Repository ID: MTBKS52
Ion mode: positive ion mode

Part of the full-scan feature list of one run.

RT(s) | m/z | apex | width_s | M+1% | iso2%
958 | 529.446 | 1.2e1 | 6 | - | -
958 | 223.991 | 3.4e1 | 5 | - | -
958 | 285.302 | 3.2e1 | 4 | - | -
958 | 656.601 | 2.6e1 | 7 | - | -
959 | 624.645 | 4.4e1 | 9 | - | -
959 | 555.568 | 2.9e1 | 8 | - | -
959 | 715.203 | 2.5e1 | 7 | - | -
959 | 170.092 | 1.3e1 | 4 | - | -
959 | 627.557 | 1.1e1 | 6 | - | -
959 | 646.621 | 4.8e1 | 30 | 66 | -
959 | 146.980 | 3.3e1 | 7 | - | -
959 | 514.528 | 2.3e1 | 4 | - | -
959 | 484.493 | 2.0e1 | 5 | - | -
959 | 429.309 | 1.7e1 | 7 | - | -
959 | 501.379 | 1.5e1 | 5 | - | -
959 | 709.507 | 1.4e1 | 3 | - | -
959 | 302.899 | 1.0e1 | 3 | - | -
960 | 534.503 | 4.5e1 | 12 | - | -
960 | 621.609 | 4.4e1 | 10 | - | -
960 | 674.659 | 3.8e1 | 8 | - | -
960 | 577.548 | 3.6e1 | 8 | - | -
960 | 551.521 | 3.2e1 | 4 | - | -
960 | 100.012 | 2.5e1 | 12 | - | -
960 | 101.007 | 1.4e1 | 5 | - | -
960 | 624.629 | 4.4e1 | 4 | - | -
960 | 595.599 | 3.9e1 | 17 | - | -
960 | 563.540 | 3.5e1 | 3 | - | -
960 | 401.282 | 2.8e1 | 7 | - | -
960 | 466.423 | 1.8e1 | 4 | - | -
960 | 142.993 | 1.6e1 | 4 | - | -
961 | 616.576 | 4.8e1 | 9 | - | -
961 | 522.505 | 4.4e1 | 6 | - | -
961 | 593.577 | 4.1e1 | 7 | - | -
961 | 698.660 | 3.0e1 | 6 | - | -
961 | 661.649 | 3.0e1 | 5 | - | -
961 | 313.237 | 2.8e1 | 5 | - | -
961 | 445.326 | 2.2e1 | 8 | - | -
961 | 654.600 | 2.2e1 | 5 | - | -
961 | 103.959 | 2.2e1 | 4 | - | -
961 | 514.536 | 2.0e1 | 6 | - | -
961 | 484.387 | 1.7e1 | 5 | - | -
961 | 250.180 | 1.4e1 | 4 | - | -
961 | 355.273 | 1.4e1 | 5 | - | -
961 | 438.387 | 1.2e1 | 7 | - | -
961 | 614.568 | 3.8e1 | 5 | - | -
961 | 688.657 | 3.6e1 | 3 | - | -
961 | 145.956 | 3.1e1 | 10 | - | -
961 | 544.479 | 2.5e1 | 8 | - | -
961 | 730.732 | 1.3e1 | 4 | - | -
962 | 548.519 | 5.3e1 | 23 | - | -
962 | 567.567 | 4.3e1 | 13 | - | -
962 | 549.510 | 3.4e1 | 6 | - | -
962 | 284.913 | 2.6e1 | 5 | - | -
962 | 584.601 | 2.4e1 | 5 | - | -
962 | 312.326 | 2.3e1 | 4 | - | -
962 | 535.499 | 1.8e1 | 8 | - | -
962 | 714.702 | 1.5e1 | 4 | - | -
962 | 520.485 | 4.1e1 | 14 | - | -
962 | 482.464 | 3.1e1 | 5 | - | -
962 | 589.551 | 2.8e1 | 8 | - | -
962 | 716.710 | 2.4e1 | 5 | - | -
962 | 734.748 | 1.4e1 | 4 | - | -
962 | 689.679 | 1.4e1 | 4 | - | -
963 | 633.623 | 4.9e1 | 10 | - | -
963 | 638.652 | 4.8e1 | 7 | - | -
963 | 579.560 | 4.5e1 | 4 | - | -
963 | 525.519 | 3.1e1 | 5 | - | -
963 | 583.607 | 2.7e1 | 4 | - | -
963 | 495.472 | 1.7e1 | 2 | - | -
963 | 458.477 | 1.5e1 | 2 | - | -
963 | 616.582 | 5.2e1 | 7 | - | -
963 | 670.627 | 2.9e1 | 20 | - | -
963 | 569.582 | 2.8e1 | 4 | - | -
963 | 149.025 | 1.0e1 | 3 | - | -
964 | 496.483 | 3.8e1 | 8 | - | -
964 | 619.589 | 3.2e1 | 7 | - | -
964 | 112.089 | 1.2e1 | 4 | - | -
965 | 540.543 | 5.1e1 | 5 | - | -
965 | 512.512 | 3.7e1 | 12 | - | -
965 | 572.513 | 2.9e1 | 6 | - | -
965 | 645.624 | 2.1e1 | 4 | - | -
965 | 712.667 | 1.9e1 | 4 | - | -
965 | 341.258 | 1.8e1 | 6 | - | -
965 | 545.465 | 1.6e1 | 5 | - | -
965 | 170.102 | 1.2e1 | 4 | - | -
965 | 674.647 | 3.8e1 | 8 | 61 | -
965 | 498.507 | 3.2e1 | 9 | - | -
965 | 114.014 | 9.1e0 | 7 | - | -
966 | 692.695 | 3.3e1 | 5 | - | -
966 | 573.500 | 1.9e1 | 3 | - | -
966 | 630.595 | 4.7e1 | 12 | - | -
966 | 600.538 | 4.3e1 | 4 | - | -
966 | 663.646 | 2.8e1 | 7 | - | -
966 | 413.276 | 2.8e1 | 5 | - | -
966 | 659.624 | 2.7e1 | 2 | - | -
966 | 598.620 | 2.3e1 | 7 | - | -
966 | 511.494 | 1.9e1 | 5 | - | -
966 | 101.507 | 1.5e1 | 10 | - | -
967 | 565.546 | 4.6e1 | 8 | - | -
967 | 563.518 | 3.5e1 | 3 | - | -
